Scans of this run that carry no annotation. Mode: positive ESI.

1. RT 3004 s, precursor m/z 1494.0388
706.5743   1000;
788.6632   426;
787.6418   314;
802.3723   186;
786.7815   175;
1434.3013   161;
1137.9868   145;
784.7078   133;
896.6788   130;
1476.0631   129

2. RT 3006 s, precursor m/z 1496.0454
706.6793   1000;
794.7285   928;
790.6685   752;
977.7014   555;
703.5785   254;
598.7749   223;
1464.8586   216;
1478.9280   215;
720.5049   182;
879.6611   173

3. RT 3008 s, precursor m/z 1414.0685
707.5691   1000;
706.6107   842;
708.5553   311;
721.5306   152;
720.5710   130;
890.6450   69;
722.5493   56;
889.6631   43;
1354.0413   34;
1355.0873   31

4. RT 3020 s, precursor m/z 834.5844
649.5403   1000;
736.6443   975;
184.0331   771;
623.6025   526;
789.5897   308;
185.1154   239;
737.6027   165;
788.5908   138;
507.2126   135;
651.6157   117

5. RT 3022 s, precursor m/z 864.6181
679.5619   1000;
806.6808   595;
847.0190   188;
697.6884   186;
846.4136   181;
804.6416   150;
652.7739   142;
766.6146   137;
241.1455   109;
677.6987   108

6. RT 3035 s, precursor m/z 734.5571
184.0397   1000;
185.0315   130;
478.5528   74;
491.5510   39

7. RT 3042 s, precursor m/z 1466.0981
733.5979   1000;
732.6726   922;
734.5513   281;
747.5876   170;
746.5975   119;
916.6382   72;
748.6115   47;
915.6528   47;
1406.0336   37;
1407.1785   32

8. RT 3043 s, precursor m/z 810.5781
184.0729   1000;
185.0766   382;
186.0773   358;
187.0806   74;
124.9996   72;
207.9977   27;
127.0037   21

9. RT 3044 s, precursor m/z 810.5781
184.0520   1000;
184.9887   624;
186.0510   498;
187.0642   84;
208.0335   79;
712.5817   77;
810.5670   73;
482.2552   53;
723.6431   52;
603.5182   37

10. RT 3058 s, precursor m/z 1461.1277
915.7256   1000;
732.5363   780;
729.6710   607;
743.8057   52;
914.8119   48;
916.8748   39;
746.7112   35;
733.5625   35;
912.6367   29;
1402.0873   26

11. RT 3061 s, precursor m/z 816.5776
675.6151   1000;
735.1608   131;
184.0010   99;
629.6359   77;
781.9062   60;
673.7091   58;
802.9109   52;
256.0693   47;
799.7859   26

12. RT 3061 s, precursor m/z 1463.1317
916.6637   1000;
733.6096   798;
915.6714   650;
732.7062   641;
730.6448   616;
729.7262   477;
917.6240   348;
731.6374   206;
734.6506   166;
747.6843   116

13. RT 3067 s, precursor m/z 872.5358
222.0134   1000;
673.5153   207;
120.9660   194;
651.5337   92;
124.0367   71

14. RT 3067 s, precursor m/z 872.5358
771.4655   1000;
221.9093   786;
673.5746   706;
651.5347   148;
588.1888   31;
687.6031   23

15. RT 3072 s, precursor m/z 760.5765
184.0052   1000;
185.0298   354;
186.0464   96;
648.3809   50;
623.5724   36;
522.5446   32;
575.5388   26;
437.0820   26;
194.9198   25;
524.5540   23

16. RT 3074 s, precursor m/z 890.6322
707.5485   1000;
831.4788   420;
706.8434   108;
624.0335   97;
803.6495   88;
671.7484   87;
708.3352   82;
753.4719   81;
672.4741   78;
606.3680   74

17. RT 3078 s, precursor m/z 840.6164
655.5779   1000;
781.3239   579;
653.5283   357;
657.3889   334;
654.6215   159;
656.4970   108;
699.5977   91;
782.4437   83;
658.1274   62;
742.7653   50

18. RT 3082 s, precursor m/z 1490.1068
758.5610   1000;
732.5569   894;
746.6074   141;
772.6194   129;
941.6174   58;
1431.1445   48;
915.6646   48;
783.6352   22

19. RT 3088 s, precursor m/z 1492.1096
759.5784   1000;
733.5835   961;
732.5823   855;
758.5900   830;
760.5513   244;
734.6666   186;
773.5930   156;
747.6700   150;
746.6695   134;
772.5752   117

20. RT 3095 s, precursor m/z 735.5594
184.0729   1000;
185.0766   317;
186.0772   233;
187.0805   31;
124.9996   25

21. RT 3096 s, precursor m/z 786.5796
184.0731   1000;
185.0767   433;
186.0774   415;
187.0808   88;
124.9996   69;
127.0038   22

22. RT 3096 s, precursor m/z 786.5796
184.0721   1000;
186.0104   463;
184.9794   391;
528.5065   66;
187.0336   61;
188.0057   44;
531.6139   35;
546.2901   27;
645.5608   26;
603.4797   23

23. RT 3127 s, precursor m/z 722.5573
183.9917   1000;
598.5499   261;
624.5746   175;
185.0881   170;
642.6390   122;
314.2407   103;
465.3451   80;
330.3325   70

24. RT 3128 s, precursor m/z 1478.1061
758.6210   1000;
720.5981   987;
772.6072   259;
903.8016   210;
759.3721   121;
882.7985   90;
773.6215   87;
734.6606   72;
1420.1696   55;
843.6274   46

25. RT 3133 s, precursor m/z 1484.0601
720.7385   1000;
762.7405   624;
1440.9875   206;
761.9092   198;
760.6749   191;
776.6844   182;
904.6084   170;
763.6689   166;
722.9459   165;
809.8749   107

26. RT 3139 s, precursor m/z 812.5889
184.0728   1000;
186.0773   393;
185.0766   381;
187.0805   86;
124.9995   29

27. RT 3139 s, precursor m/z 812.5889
627.6195   1000;
183.9766   778;
186.0530   323;
185.0211   268;
714.5558   190;
187.0365   67;
671.4482   34;
626.1433   27;
628.4969   26;
769.7618   23

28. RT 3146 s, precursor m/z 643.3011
626.1721   1000;
267.1928   277;
269.3011   121;
342.0443   90;
268.2805   55;
340.0780   49;
341.3568   34;
249.1744   28;
251.2076   21

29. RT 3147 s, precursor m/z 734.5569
184.0175   1000;
185.0531   191;
634.1168   58;
353.2632   30;
405.4066   29;
640.3899   24

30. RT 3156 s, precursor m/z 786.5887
184.0387   1000;
743.5342   548;
645.6408   418;
185.0576   402;
186.1665   136;
505.9575   24;
503.4510   24

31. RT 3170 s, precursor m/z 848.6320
790.4592   1000;
183.9622   734;
830.8214   582;
623.5894   527;
805.4832   427;
750.3529   387;
707.1473   335;
599.6520   293;
724.5471   289;
708.3372   271

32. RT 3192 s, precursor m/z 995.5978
373.1069   1000;
330.0651   726;
220.0882   129;
232.0882   102;
623.5019   98;
293.1409   37;
275.1303   34

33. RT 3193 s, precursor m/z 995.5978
373.0439   1000;
330.0017   388;
952.5498   294;
623.5664   61;
231.9730   57

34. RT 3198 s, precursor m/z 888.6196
283.0384   1000;
806.7391   771;
628.6229   535;
703.5504   261;
606.5615   243;
747.8314   178;
870.8246   159;
829.5309   156;
284.0199   123;
764.6722   117

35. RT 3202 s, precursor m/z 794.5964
183.9930   1000;
735.6376   350;
184.9851   340;
185.9635   115;
611.5168   76;
653.5710   70;
614.7046   60;
632.8295   28;
776.5295   27;
612.7634   24

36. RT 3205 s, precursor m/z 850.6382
625.7454   1000;
761.5525   969;
832.6320   930;
665.5223   874;
791.7750   780;
531.2019   626;
651.5270   620;
672.4355   594;
812.6160   548;
790.4686   530

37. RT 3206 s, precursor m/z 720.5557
183.9904   1000;
579.5510   368;
185.0484   215;
541.4089   78;
186.0535   66;
523.5248   49;
285.2983   38;
313.2717   28;
580.2992   26;
578.8403   24

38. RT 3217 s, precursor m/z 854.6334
627.5426   1000;
794.3990   485;
552.9738   297;
795.2734   252;
797.9818   243;
671.4661   242;
228.1993   183;
836.8878   175;
822.7098   123;
714.4602   123

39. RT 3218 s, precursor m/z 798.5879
183.9946   1000;
185.0012   261;
185.9989   103

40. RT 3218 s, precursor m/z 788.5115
647.5561   1000;
745.5280   969;
729.6024   122;
665.5570   78

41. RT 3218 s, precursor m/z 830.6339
184.0729   1000;
647.5004   731;
146.9814   354;
625.5168   136;
830.6463   128;
771.4974   89;
689.4362   79;
246.0879   40;
124.9997   32;
221.0682   26

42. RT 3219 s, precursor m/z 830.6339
771.5144   1000;
772.5247   120;
647.6058   96;
689.6775   94;
184.1062   70;
812.6063   64;
574.4918   62;
813.6906   45;
491.1389   39;
549.4581   39

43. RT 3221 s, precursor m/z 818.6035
183.9919   1000;
759.5294   829;
635.5275   106;
720.6384   60;
508.4856   45;
760.1533   28;
677.7098   28

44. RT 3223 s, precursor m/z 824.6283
184.0730   1000;
185.0756   143;
198.0890   142;
125.0007   46;
583.8065   42;
640.8889   42;
461.1370   41;
146.9431   39;
101.9843   39;
554.9763   38

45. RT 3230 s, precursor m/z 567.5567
271.2734   1000;
299.3051   872;
254.2470   725;
282.2787   707;
509.4981   519;
281.2939   437;
253.2630   388;
189.9037   162;
481.0809   150;
522.0735   147

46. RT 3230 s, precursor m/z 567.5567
549.7046   1000;
339.2404   961;
285.3250   461;
550.5998   373;
475.6871   254;
551.2890   249;
313.2766   222;
312.2193   212;
507.3834   191;
311.2523   187

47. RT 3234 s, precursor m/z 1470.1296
735.6085   1000;
734.7042   885;
736.5581   288;
749.6048   158;
748.6019   122;
918.6686   69;
917.6797   51;
750.5996   48;
1410.0720   38;
1411.1494   28

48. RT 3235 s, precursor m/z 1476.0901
742.6232   1000;
734.5352   796;
735.5435   462;
743.6752   445;
756.7916   161;
749.6187   125;
1470.2977   110;
748.6560   94;
739.8657   86;
917.8390   73

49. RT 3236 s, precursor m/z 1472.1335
184.0731   1000;
185.0767   213;
186.0774   111;
124.9997   41

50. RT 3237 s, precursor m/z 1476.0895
742.6545   1000;
734.6799   711;
748.6224   167;
925.7269   158;
737.8187   129;
756.6523   118;
736.6339   110;
740.5892   99;
743.8044   62;
738.6772   56

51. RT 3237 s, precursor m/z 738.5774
184.0732   1000;
186.0775   467;
185.0768   428;
187.0810   103;
124.9998   38

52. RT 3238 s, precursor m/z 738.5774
184.0092   1000;
185.9711   559;
185.0074   508;
187.0561   109

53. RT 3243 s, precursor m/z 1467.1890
734.6074   1000;
735.6089   377;
918.7837   309;
919.6276   229;
732.7351   161;
918.1648   133;
737.0166   100;
749.8890   69;
920.7751   30;
820.8300   25

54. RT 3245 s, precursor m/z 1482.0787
734.7252   1000;
735.6460   883;
747.6371   535;
1114.3824   483;
748.7616   472;
746.6284   363;
744.6333   263;
760.7980   259;
1353.5945   237;
745.6503   165

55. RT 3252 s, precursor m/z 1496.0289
735.6008   1000;
761.5729   754;
736.5743   644;
762.5391   597;
734.5580   501;
760.6245   358;
749.6594   261;
748.5867   180;
775.7078   109;
944.6588   109

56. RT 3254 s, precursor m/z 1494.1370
760.5911   1000;
734.5905   966;
774.6315   139;
748.6271   128;
943.7661   79;
917.6082   59;
1435.1166   48;
944.7174   41;
761.6265   38;
945.7816   29

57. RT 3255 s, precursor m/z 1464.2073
732.7026   1000;
915.7885   737;
731.7119   702;
914.7699   466;
733.7460   322;
916.6693   320;
734.5934   164;
917.8486   133;
745.6566   80;
837.5226   33

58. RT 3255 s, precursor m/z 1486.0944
754.5755   1000;
753.6912   564;
695.7108   272;
735.6631   261;
736.6278   254;
571.5602   228;
755.5245   223;
737.6755   215;
570.4019   170;
734.6532   152

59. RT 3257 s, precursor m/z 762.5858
183.9928   1000;
184.9578   288;
185.9694   101;
523.4194   21

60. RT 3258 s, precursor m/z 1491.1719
943.6511   1000;
760.6027   742;
731.6157   552;
774.6093   82;
756.5646   43;
745.7650   37;
713.6281   24;
761.3615   24;
757.5908   20;
863.6952   20

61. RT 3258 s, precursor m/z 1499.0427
184.0730   1000;
185.0767   224;
186.0775   120;
124.9996   45

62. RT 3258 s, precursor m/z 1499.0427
762.6214   1000;
736.6257   957;
763.6342   780;
735.6539   771;
737.6332   711;
761.6290   694;
764.6516   343;
738.6819   272;
760.6033   220;
734.7296   206

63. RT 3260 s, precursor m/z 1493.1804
944.7158   1000;
761.5891   708;
943.6891   696;
760.5613   600;
732.6678   515;
731.6613   401;
945.7928   275;
762.6122   240;
733.7129   131;
775.7184   86

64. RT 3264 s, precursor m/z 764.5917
184.0731   1000;
186.0775   442;
185.0768   433;
187.0808   113;
124.9997   38

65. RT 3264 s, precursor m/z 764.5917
183.9945   1000;
186.0438   638;
185.0128   455;
623.6357   289;
187.0800   161;
524.4686   47;
506.3160   42;
667.4860   23;
359.3113   23

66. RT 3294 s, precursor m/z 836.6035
183.9717   1000;
651.5102   260;
184.9688   161;
185.9755   54

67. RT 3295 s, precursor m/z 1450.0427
725.5712   1000;
724.6721   496;
726.5527   385;
364.2506   261;
947.7843   145;
584.6752   129;
365.2322   121;
948.9170   118;
361.3115   77;
362.2442   51

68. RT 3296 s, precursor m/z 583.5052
241.1511   1000;
509.6688   802;
159.1647   754;
565.4578   750;
141.0742   671;
525.3693   606;
413.2317   525;
402.2664   436;
566.9998   400;
387.3917   351

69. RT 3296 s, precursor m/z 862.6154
184.0628   1000;
620.6733   757;
761.4279   189;
186.0494   133;
552.4958   132;
775.5859   99;
783.0171   80;
602.5740   76;
735.6797   74;
550.3173   72

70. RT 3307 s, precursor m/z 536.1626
299.0611   1000;
281.0506   734;
149.0446   559;
415.0357   463;
344.9756   229;
359.0278   156;
167.0551   140;
221.0839   130;
223.0630   116;
341.0171   98

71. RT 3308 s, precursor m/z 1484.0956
760.7728   1000;
734.5519   173;
792.6294   106;
748.7568   101;
735.6775   78;
749.7328   57;
750.7670   55;
552.6847   50;
692.4772   43;
933.6879   41

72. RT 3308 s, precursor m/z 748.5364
625.4907   1000;
183.9779   565;
704.4160   447;
606.4971   245;
364.2005   221;
705.4135   197;
607.5475   137;
482.3377   93;
603.4921   84;
387.3338   60

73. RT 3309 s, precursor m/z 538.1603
149.0446   1000;
301.0582   860;
299.0610   742;
283.0477   616;
281.0506   580;
346.9732   423;
300.0617   341;
151.0412   254;
167.0550   250;
282.0509   250

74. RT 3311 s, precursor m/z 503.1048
149.0446   1000;
299.0611   655;
281.0505   529;
344.9755   435;
415.0357   374;
167.0551   222;
221.0838   197;
359.0277   173;
341.0166   98;
326.9648   85

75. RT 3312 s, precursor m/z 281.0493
263.2819   1000;
264.2660   759;
245.2642   666;
217.2220   293;
265.0863   256;
125.1210   173

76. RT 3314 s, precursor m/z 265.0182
265.0195   1000;
248.9881   14;
254.9624   13;
95.0854   10;
247.2419   8;
249.9944   8;
97.1010   7;
109.1011   7;
135.1173   6;
107.0851   5

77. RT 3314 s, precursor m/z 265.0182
247.2668   1000;
163.2019   140;
177.1371   94;
83.1016   51;
191.0776   34;
129.0435   32;
165.1184   29;
151.1052   28;
181.1818   26;
110.1305   26

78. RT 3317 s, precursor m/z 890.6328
705.7074   1000;
651.6174   518;
808.6625   314;
872.9285   295;
847.7686   144;
706.5706   125;
749.6632   123;
810.6387   107;
792.5262   87;
292.1646   77

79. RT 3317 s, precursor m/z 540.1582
301.0581   1000;
283.0476   700;
149.0446   666;
419.0323   537;
151.0413   527;
303.0557   365;
302.0585   324;
285.0449   277;
299.0607   277;
300.0614   271

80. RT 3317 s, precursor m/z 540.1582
523.0557   1000;
507.0232   464;
283.0607   108;
284.9999   46;
281.0590   31;
284.0534   30;
523.7249   23

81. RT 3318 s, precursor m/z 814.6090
184.0730   1000;
185.0767   402;
186.0774   380;
187.0808   82;
124.9996   81;
127.0038   24

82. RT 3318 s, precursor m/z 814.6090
183.9911   1000;
186.0251   657;
185.0175   612;
187.0516   74;
673.3994   59;
188.0792   56;
716.4871   55;
545.4294   44;
691.4468   42;
528.5302   35

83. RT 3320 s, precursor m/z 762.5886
184.0667   1000;
185.0378   222;
186.1703   115;
385.3972   100;
497.3416   39;
378.3969   30

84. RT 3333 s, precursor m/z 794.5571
184.0728   1000;
264.2679   401;
265.2715   294;
91.0539   63;
283.2837   47;
105.0693   42;
530.4892   41;
96.0879   39;
202.1045   38;
729.1768   37

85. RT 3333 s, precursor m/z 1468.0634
184.0728   1000;
1297.2988   121;
577.5094   112;
1268.6273   60;
361.2685   54;
298.3202   41;
1302.2028   41;
570.0482   38;
364.2454   38;
161.1042   38

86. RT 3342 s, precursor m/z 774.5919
650.4021   1000;
508.4623   618;
184.1172   596;
676.7461   312;
507.1397   159;
677.8665   106;
464.5254   83;
465.2845   77;
354.1442   55

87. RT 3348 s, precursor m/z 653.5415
342.2850   1000;
341.3286   805;
653.5414   376;
343.2766   230;
368.2523   124;
171.1066   121;
267.2308   118;
169.1112   116;
183.1188   108;
268.2285   107

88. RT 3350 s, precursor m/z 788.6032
184.1646   1000;
788.5983   609;
185.9727   224;
368.2643   195;
690.7695   159;
185.0815   96;
507.4066   54;
350.2822   38

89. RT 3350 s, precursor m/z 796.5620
184.0727   1000;
655.5556   107;
651.5107   106;
652.5087   96;
792.5293   40;
92.1158   34;
556.8043   33;
335.1703   33;
127.8419   32;
323.0381   29

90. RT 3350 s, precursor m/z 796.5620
655.6460   1000;
653.6251   330;
654.5804   244;
627.6826   186;
656.4834   67;
184.1043   49;
652.6561   37;
737.5854   31;
752.8147   23

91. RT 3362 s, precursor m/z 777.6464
184.0604   1000;
637.5715   656;
760.7632   274;
616.4287   221;
540.1622   178;
658.6707   144;
598.7439   124;
762.3646   115;
735.3026   115;
493.1755   99

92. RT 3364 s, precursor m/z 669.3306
295.2606   1000;
652.3660   974;
340.0060   343;
277.2966   122;
311.3261   79;
651.1607   71;
283.2969   56;
312.3435   40;
650.3448   26

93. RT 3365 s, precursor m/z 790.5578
747.6472   1000;
649.6572   578;
605.7045   464;
184.2012   192;
292.2518   181;
254.2618   168;
667.4314   154;
697.2930   95;
264.2275   91;
255.2397   86

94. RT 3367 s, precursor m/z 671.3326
654.2762   1000;
295.3077   387;
297.3571   270;
342.1263   197;
653.0036   135;
340.1194   112;
297.9605   36;
279.0751   29;
193.0644   27;
311.2250   27

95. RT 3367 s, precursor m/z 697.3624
599.5264   1000;
680.8607   342;
535.3184   309;
641.5453   258;
464.3747   247;
679.5721   173;
551.6955   115;
577.5916   101;
509.1912   101;
413.1685   95

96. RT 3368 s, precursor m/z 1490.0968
604.5685   1000;
745.6389   675;
603.5835   536;
605.5693   480;
744.6715   424;
746.6255   328

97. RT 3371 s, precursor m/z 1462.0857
184.0730   1000;
603.5343   523;
577.5177   479;
1297.6608   164;
651.5004   75;
265.2526   66;
1403.1426   59;
465.4904   49;
1269.0004   42;
469.9822   41

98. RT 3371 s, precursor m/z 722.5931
184.0486   1000;
185.0712   367;
186.1401   108;
625.6923   103;
603.5941   39;
165.9678   34;
483.4569   34;
423.2545   25

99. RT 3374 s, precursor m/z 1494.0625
720.6258   1000;
774.6133   822;
788.7046   158;
734.6959   141;
957.7646   101;
719.6193   94;
775.6703   80;
718.6042   68;
1435.1636   50;
603.5718   34

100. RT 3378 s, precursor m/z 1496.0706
720.6493   1000;
721.6495   878;
775.6364   734;
774.6447   705;
957.8165   135;
789.7552   134;
1436.2207   123;
788.6027   110;
958.7322   110;
734.6854   105

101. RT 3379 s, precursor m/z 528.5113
262.2012   1000

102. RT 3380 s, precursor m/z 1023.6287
330.0650   1000;
373.1069   715;
232.0882   295;
220.0882   290;
293.1407   64;
275.1302   59;
184.1116   35;
651.5341   24;
95.0854   21;
91.0541   21

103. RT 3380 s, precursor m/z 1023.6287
373.1595   1000;
330.1200   480;
980.6097   358;
232.0963   92;
293.2344   58;
331.1097   54;
652.5458   48;
713.5656   37;
651.7508   30;
373.9622   21

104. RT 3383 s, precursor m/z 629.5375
342.3005   1000;
343.3029   644;
341.3158   468;
270.2294   49;
269.2461   32;
271.2773   31;
204.1443   28;
203.1834   28;
344.2786   21

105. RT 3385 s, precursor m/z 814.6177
183.9802   1000;
185.0394   246;
186.0608   105;
771.5249   102;
673.6803   34;
529.3421   29;
716.5416   24

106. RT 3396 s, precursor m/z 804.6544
624.7097   1000;
642.6294   416;
786.7904   235;
626.6584   147;
429.4986   141;
392.3331   140;
519.3756   126;
554.4965   102;
606.4259   57;
184.0514   51

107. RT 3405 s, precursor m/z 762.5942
183.9922   1000;
582.6495   152;
343.3904   55;
584.5621   55;
479.3388   53;
185.0960   46;
262.3187   43;
264.2073   33;
583.2925   32;
565.2706   29

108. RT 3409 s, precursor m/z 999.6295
373.1073   1000;
330.0655   686;
220.0885   108;
232.0885   93;
627.5347   61;
341.3047   58;
293.1413   40;
275.1308   33

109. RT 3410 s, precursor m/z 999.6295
373.0785   1000;
330.0411   410;
956.6208   280;
232.0175   62;
627.5908   41

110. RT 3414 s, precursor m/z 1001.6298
375.1041   1000;
332.0616   668;
373.1067   427;
330.0650   333;
374.1100   295;
331.0681   153;
222.0849   109;
234.0853   95;
341.3041   76;
627.5341   59

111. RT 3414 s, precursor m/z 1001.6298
373.0904   1000;
375.0827   842;
374.0947   542;
330.0366   434;
332.0798   363;
958.6154   363;
957.5640   286;
331.0311   175;
627.5682   64;
232.0477   55

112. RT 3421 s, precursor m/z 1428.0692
752.6062   1000;
364.2754   342;
898.8634   246;
389.3228   215;
676.5587   213;
611.5823   69;
974.9421   68;
753.3022   66;
658.6858   59;
535.5331   36

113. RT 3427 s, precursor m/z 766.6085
184.0729   1000;
186.0772   481;
185.0765   434;
187.0805   113;
124.9995   25

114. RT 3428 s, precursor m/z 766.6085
184.0082   1000;
186.0504   664;
185.0302   583;
187.0649   135;
509.4260   53;
748.5454   43;
625.5884   38;
611.6559   35;
723.5864   35

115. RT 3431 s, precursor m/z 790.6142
184.1082   1000;
747.5762   196;
185.0771   177;
649.7253   103;
185.9823   94;
635.7527   81;
772.4384   74;
551.5337   55;
609.5648   31;
692.5145   31

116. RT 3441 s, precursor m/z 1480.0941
777.5685   1000;
776.6919   636;
778.6791   490;
1026.8723   271;
703.7616   267;
393.3127   257;
392.3520   249;
391.3512   211;
718.6458   192;
637.5663   187

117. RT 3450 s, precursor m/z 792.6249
184.0729   1000;
186.0773   418;
185.0766   404;
187.0807   88;
124.9996   65

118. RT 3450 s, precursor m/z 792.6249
184.0688   1000;
651.6311   804;
186.1172   521;
185.0685   415;
749.6302   314;
187.1119   133;
528.3092   109;
525.5176   95;
507.3530   84;
745.4362   71

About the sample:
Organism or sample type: Mus musculus
MS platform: LTQ Orbitrap Velos
Method: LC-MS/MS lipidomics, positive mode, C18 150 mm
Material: brain cortex
Extract: MPLEx chloroform/methanol, lipid phase
Treatment: mock (PBS)
Strain: C57BL/6J
Time: 1 days
Dataset: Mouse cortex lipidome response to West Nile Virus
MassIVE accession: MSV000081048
